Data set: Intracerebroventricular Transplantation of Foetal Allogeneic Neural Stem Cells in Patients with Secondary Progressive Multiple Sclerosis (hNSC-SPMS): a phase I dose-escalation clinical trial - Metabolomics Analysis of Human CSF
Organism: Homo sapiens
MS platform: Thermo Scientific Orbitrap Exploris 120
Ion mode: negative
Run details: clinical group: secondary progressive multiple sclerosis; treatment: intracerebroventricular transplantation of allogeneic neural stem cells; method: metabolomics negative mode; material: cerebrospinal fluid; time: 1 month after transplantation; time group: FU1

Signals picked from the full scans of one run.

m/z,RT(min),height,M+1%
629.0989,2.94,8.4e4,-
811.1421,2.94,1.0e6,71
816.5761,2.94,3.9e5,-
248.0800,2.94,3.7e5,-
747.1359,2.94,1.8e5,-
893.1014,2.94,1.4e5,79
774.2050,2.94,1.3e5,-
826.5600,2.94,1.1e5,-
810.5282,2.94,1.0e5,-
776.2026,2.94,7.1e4,-
792.5762,2.95,1.9e5,-
597.0994,2.95,1.5e5,-
425.0711,2.95,1.2e5,-
526.1086,2.95,1.1e5,-
596.1023,2.95,1.8e5,-
869.6100,2.95,1.3e5,-
225.0077,2.95,1.1e5,-
655.1226,2.95,1.0e5,-
831.5949,2.95,1.0e5,-
505.0515,2.95,9.7e4,-
641.1247,2.95,7.6e4,-
726.1049,2.95,7.3e4,-
857.0929,2.96,6.4e5,57
821.1164,2.96,3.4e5,69
726.1782,2.96,2.6e5,72
954.1226,2.96,2.0e5,-
733.0645,2.96,1.8e5,-
884.1123,2.96,1.6e5,-
804.5753,2.96,1.3e5,-
598.0815,2.96,1.1e5,-
631.0785,2.96,1.1e5,-
378.2938,2.96,8.6e4,-
84.9512,2.96,7.5e4,-
475.1318,2.96,1.0e6,37
802.1087,2.96,6.8e5,-
511.1082,2.96,6.1e5,36
747.1912,2.96,5.2e5,-
687.1674,2.96,4.5e5,-
535.1530,2.96,4.0e5,-
750.1646,2.96,2.2e5,-
778.5599,2.96,1.5e5,46
538.1272,2.96,1.2e5,-
248.5817,2.96,1.1e5,-
886.1109,2.96,9.4e4,-
787.2195,2.96,8.9e4,-
71.0139,2.96,6.6e4,-
835.1313,2.96,6.6e4,-
218.8521,2.96,1.5e5,-
855.5949,2.96,8.6e4,-
449.0609,2.96,8.1e4,-
653.0887,2.96,7.5e4,-
116.9056,2.96,6.7e4,-
377.2992,2.97,2.1e5,-
728.1763,2.97,1.3e5,-
771.1877,2.97,1.2e5,63
640.1287,2.97,1.2e5,-
655.1411,2.97,8.5e4,-
132.9234,2.97,7.9e4,-
747.1165,2.97,6.7e4,-
801.1082,2.97,8.8e5,-
136.8632,2.97,2.5e5,-
773.2044,2.97,1.8e5,-
654.1441,2.97,1.2e5,-
926.5210,2.97,9.8e4,-
751.1635,2.97,8.8e4,-
688.1685,2.98,1.6e5,-
775.2025,2.98,1.2e5,-
301.0234,2.98,8.9e4,-
463.0959,2.98,8.6e4,-
100.9259,2.98,8.5e4,-
655.0689,2.98,6.5e4,-
373.0452,2.98,1.5e6,23
748.1906,2.98,2.3e5,-
818.5916,2.98,2.1e5,-
126.9359,2.98,1.0e5,-
163.0399,2.98,7.5e4,-
507.0851,2.98,7.1e4,-
226.0248,2.98,7.0e4,-
391.0729,2.98,6.8e4,-
730.2048,2.98,6.7e4,-
431.0691,2.98,6.5e4,-
721.1282,2.99,1.2e6,52
371.0659,2.99,1.1e6,24
415.3066,2.99,1.0e6,-
748.1462,2.99,3.9e5,57
445.0847,2.99,3.5e5,42
731.1565,2.99,3.2e5,-
732.1567,2.99,2.6e5,-
389.0764,2.99,2.2e5,-
653.1436,2.99,2.1e5,-
803.0852,2.99,1.5e5,49
315.0578,2.99,1.2e5,-
300.0260,2.99,1.1e5,-
873.1421,2.99,1.1e5,-
519.1033,2.99,9.2e4,-
877.5102,2.99,8.8e4,-
113.9890,2.99,7.7e4,-
167.0201,2.99,7.6e4,-
866.4646,2.99,7.1e4,-
115.9207,2.99,6.9e4,-
